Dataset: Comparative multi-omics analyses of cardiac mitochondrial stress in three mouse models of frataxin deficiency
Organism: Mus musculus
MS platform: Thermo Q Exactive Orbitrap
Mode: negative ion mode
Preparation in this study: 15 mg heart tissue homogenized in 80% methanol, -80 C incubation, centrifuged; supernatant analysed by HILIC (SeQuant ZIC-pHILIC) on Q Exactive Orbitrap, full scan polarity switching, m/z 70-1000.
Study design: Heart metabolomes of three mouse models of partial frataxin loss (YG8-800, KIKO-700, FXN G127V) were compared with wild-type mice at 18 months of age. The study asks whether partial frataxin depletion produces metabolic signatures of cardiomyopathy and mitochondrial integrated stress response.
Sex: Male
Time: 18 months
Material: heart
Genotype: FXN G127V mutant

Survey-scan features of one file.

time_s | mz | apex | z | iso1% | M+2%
216 | 200.056 | 1.4e4 | - | - | -
216 | 132.900 | 1.3e4 | - | - | -
216 | 145.999 | 1.3e4 | - | - | -
217 | 157.014 | 1.5e4 | - | - | -
217 | 108.997 | 1.3e4 | - | - | -
219 | 301.104 | 7.0e4 | - | - | -
219 | 176.093 | 2.3e4 | - | - | -
219 | 195.933 | 1.4e4 | - | - | -
220 | 241.083 | 1.1e5 | - | - | -
220 | 277.059 | 9.7e4 | 1 | 13 | 32
220 | 304.078 | 4.8e4 | - | - | -
220 | 208.065 | 3.2e4 | - | - | -
220 | 253.093 | 1.4e4 | - | - | -
220 | 122.036 | 1.4e4 | - | - | -
220 | 107.956 | 1.3e4 | - | - | -
221 | 209.949 | 2.0e4 | - | - | -
221 | 138.028 | 1.7e4 | - | - | -
221 | 128.018 | 1.4e4 | - | - | -
221 | 164.046 | 1.3e4 | - | - | -
221 | 127.998 | 1.2e4 | - | - | -
223 | 125.900 | 1.6e4 | - | - | -
223 | 174.023 | 1.5e4 | - | - | -
224 | 177.048 | 1.9e4 | - | - | -
224 | 242.086 | 1.6e4 | - | - | -
225 | 92.928 | 5.8e4 | - | - | -
225 | 156.965 | 1.9e4 | - | - | -
225 | 100.946 | 1.5e4 | - | - | -
227 | 98.949 | 3.5e4 | - | - | -
227 | 119.025 | 1.5e4 | - | - | -
228 | 220.082 | 2.1e4 | - | - | -
228 | 128.040 | 1.9e4 | - | - | -
228 | 116.043 | 1.2e4 | - | - | -
229 | 207.030 | 1.6e4 | - | - | -
229 | 214.145 | 1.5e4 | - | - | -
231 | 152.883 | 1.4e4 | - | - | -
232 | 246.057 | 1.2e4 | - | - | -
233 | 188.986 | 1.3e5 | - | - | -
233 | 121.041 | 3.7e4 | - | - | -
233 | 112.988 | 2.2e4 | - | - | -
235 | 211.072 | 2.7e4 | - | - | -
236 | 146.013 | 2.2e4 | - | - | -
237 | 252.045 | 2.4e4 | - | - | -
237 | 132.057 | 1.4e4 | - | - | -
237 | 239.067 | 1.4e4 | - | - | -
237 | 417.322 | 1.3e4 | - | - | -
239 | 135.056 | 1.4e4 | - | - | -
239 | 100.012 | 1.2e4 | - | - | -
240 | 202.108 | 2.8e4 | - | - | -
240 | 206.082 | 2.2e4 | - | - | -
240 | 236.093 | 1.8e4 | - | - | -
240 | 253.093 | 1.3e4 | - | - | -
241 | 129.030 | 1.1e5 | - | - | -
241 | 199.072 | 1.3e4 | - | - | -
243 | 154.993 | 1.7e4 | - | - | -
244 | 248.079 | 3.0e4 | - | - | -
244 | 308.100 | 2.4e4 | - | - | -
244 | 225.040 | 1.2e4 | - | - | -
245 | 173.118 | 1.8e4 | - | - | -
245 | 162.982 | 1.4e4 | - | - | -
247 | 149.989 | 7.9e4 | - | - | -
247 | 109.008 | 4.3e4 | - | - | -
247 | 112.023 | 2.3e4 | - | - | -
247 | 177.048 | 2.3e4 | - | - | -
247 | 128.040 | 2.2e4 | - | - | -
247 | 187.061 | 2.2e4 | - | - | -
247 | 112.048 | 1.7e4 | - | - | -
247 | 151.021 | 1.6e4 | - | - | -
247 | 203.046 | 1.2e4 | - | - | -
248 | 94.925 | 4.0e4 | - | - | -
248 | 213.044 | 1.7e4 | - | - | -
248 | 202.014 | 1.4e4 | - | - | -
248 | 208.054 | 1.1e4 | - | - | -
249 | 170.082 | 1.8e4 | - | - | -
249 | 165.041 | 1.5e4 | - | - | -
249 | 96.987 | 1.4e4 | - | - | -
249 | 212.056 | 1.3e4 | - | - | -
249 | 131.054 | 1.3e4 | - | - | -
249 | 106.981 | 1.1e4 | - | - | -
252 | 204.066 | 1.6e4 | - | - | -
252 | 125.061 | 1.4e4 | - | - | -
252 | 110.044 | 1.3e4 | - | - | -
252 | 269.248 | 1.3e4 | - | - | -
252 | 170.011 | 1.2e4 | - | - | -
253 | 198.041 | 1.5e4 | - | - | -
253 | 235.102 | 1.4e4 | - | - | -
253 | 148.999 | 1.3e4 | - | - | -
253 | 195.030 | 1.3e4 | - | - | -
253 | 138.039 | 1.2e4 | - | - | -
253 | 138.067 | 1.2e4 | - | - | -
255 | 199.134 | 1.2e4 | - | - | -
255 | 113.027 | 1.2e4 | - | - | -
256 | 166.993 | 1.5e4 | - | - | -
256 | 123.003 | 1.2e4 | - | - | -
256 | 160.025 | 1.1e4 | - | - | -
259 | 148.970 | 1.4e4 | - | - | -
259 | 151.021 | 1.3e4 | - | - | -
259 | 125.044 | 1.3e4 | - | - | -
259 | 124.015 | 1.1e4 | - | - | -
260 | 112.988 | 2.3e4 | - | - | -
260 | 187.015 | 1.5e4 | - | - | -
261 | 132.075 | 2.5e4 | - | - | -
261 | 119.025 | 1.7e4 | - | - | -
261 | 183.041 | 1.7e4 | - | - | -
261 | 127.998 | 1.3e4 | - | - | -
263 | 165.055 | 4.8e4 | - | - | -
263 | 173.057 | 1.3e4 | - | - | -
263 | 269.249 | 1.2e4 | - | - | -
264 | 112.015 | 3.8e4 | - | - | -
265 | 109.000 | 3.8e4 | - | - | -
265 | 125.900 | 2.8e4 | - | - | -
265 | 174.077 | 2.3e4 | - | - | -
265 | 128.031 | 1.7e4 | - | - | -
265 | 151.008 | 1.5e4 | - | - | -
265 | 166.062 | 1.2e4 | - | - | -
265 | 125.007 | 1.2e4 | - | - | -
267 | 218.103 | 1.2e4 | - | - | -
267 | 112.012 | 1.2e4 | - | - | -
267 | 225.040 | 1.1e4 | - | - | -
267 | 119.031 | 1.1e4 | - | - | -
268 | 112.023 | 2.2e4 | - | - | -
268 | 119.039 | 1.7e4 | - | - | -
268 | 220.028 | 1.3e4 | - | - | -
269 | 160.040 | 4.5e4 | - | - | -
269 | 389.291 | 1.4e4 | - | - | -
269 | 199.097 | 1.2e4 | - | - | -
269 | 122.036 | 1.2e4 | - | - | -
271 | 127.897 | 1.8e4 | - | - | -
271 | 395.089 | 1.3e4 | - | - | -
272 | 172.098 | 5.7e4 | - | - | -
272 | 125.900 | 3.3e4 | - | - | -
272 | 222.937 | 1.8e4 | - | - | -
273 | 123.902 | 9.8e4 | - | - | -
273 | 116.934 | 8.1e4 | - | - | -
273 | 147.946 | 2.5e4 | - | - | -
273 | 125.061 | 1.3e4 | - | - | -
275 | 261.134 | 2.5e4 | - | - | -
275 | 177.048 | 1.9e4 | - | - | -
275 | 163.999 | 1.7e4 | - | - | -
275 | 183.077 | 1.2e4 | - | - | -
276 | 146.908 | 2.0e4 | - | - | -
276 | 303.037 | 1.7e4 | - | - | -
276 | 124.015 | 1.2e4 | - | - | -
276 | 145.025 | 1.2e4 | - | - | -
277 | 109.001 | 4.2e4 | - | - | -
277 | 189.040 | 1.2e4 | - | - | -
277 | 427.053 | 1.2e4 | - | - | -
279 | 149.946 | 2.9e4 | - | - | -
279 | 169.834 | 1.7e4 | - | - | -
279 | 107.956 | 1.4e4 | - | - | -
280 | 263.044 | 1.1e5 | - | - | -
280 | 227.067 | 1.1e5 | 1 | 10 | -
280 | 290.063 | 6.0e4 | - | - | -
280 | 265.041 | 3.7e4 | - | - | -
280 | 183.066 | 2.3e4 | - | - | -
280 | 112.988 | 2.1e4 | - | - | -
280 | 138.039 | 1.2e4 | - | - | -
281 | 287.088 | 6.9e4 | - | - | -
281 | 109.001 | 3.7e4 | - | - | -
281 | 119.031 | 1.3e4 | - | - | -
281 | 160.999 | 1.3e4 | - | - | -
281 | 106.041 | 1.2e4 | - | - | -
283 | 112.017 | 2.1e4 | - | - | -
283 | 219.175 | 1.2e4 | - | - | -
284 | 149.989 | 7.7e4 | - | - | -
284 | 192.103 | 1.8e4 | - | - | -
284 | 210.044 | 1.2e4 | - | - | -
285 | 132.982 | 2.3e4 | - | - | -
285 | 195.997 | 1.4e4 | - | - | -
285 | 154.034 | 1.3e4 | - | - | -
287 | 222.098 | 5.2e4 | - | - | -
287 | 193.022 | 2.2e4 | - | - | -
287 | 168.978 | 1.6e4 | - | - | -
288 | 132.868 | 1.7e4 | - | - | -
288 | 166.062 | 1.6e4 | - | - | -
288 | 111.023 | 1.3e4 | - | - | -
288 | 138.028 | 1.2e4 | - | - | -
289 | 125.900 | 2.4e4 | - | - | -
289 | 200.051 | 2.2e4 | - | - | -
289 | 111.016 | 1.3e4 | - | - | -
289 | 191.021 | 1.2e4 | - | - | -
289 | 96.987 | 1.2e4 | - | - | -
291 | 198.054 | 6.6e4 | - | - | -
291 | 168.836 | 4.4e4 | - | - | -
291 | 151.008 | 1.5e4 | - | - | -
291 | 120.066 | 1.2e4 | - | - | -
292 | 117.075 | 1.3e4 | - | - | -
292 | 199.072 | 1.2e4 | - | - | -
293 | 172.830 | 3.7e4 | - | - | -
293 | 159.085 | 1.5e4 | - | - | -
293 | 174.829 | 1.4e4 | - | - | -
295 | 147.066 | 1.3e4 | - | - | -
295 | 200.056 | 1.3e4 | - | - | -
295 | 125.044 | 1.3e4 | - | - | -
296 | 170.833 | 7.0e4 | - | - | -
296 | 125.900 | 2.3e4 | - | - | -
296 | 167.837 | 1.6e4 | - | - | -
296 | 151.021 | 1.4e4 | - | - | -
296 | 205.025 | 1.2e4 | - | - | -
297 | 149.988 | 6.9e4 | - | - | -
297 | 122.072 | 4.3e4 | - | - | -
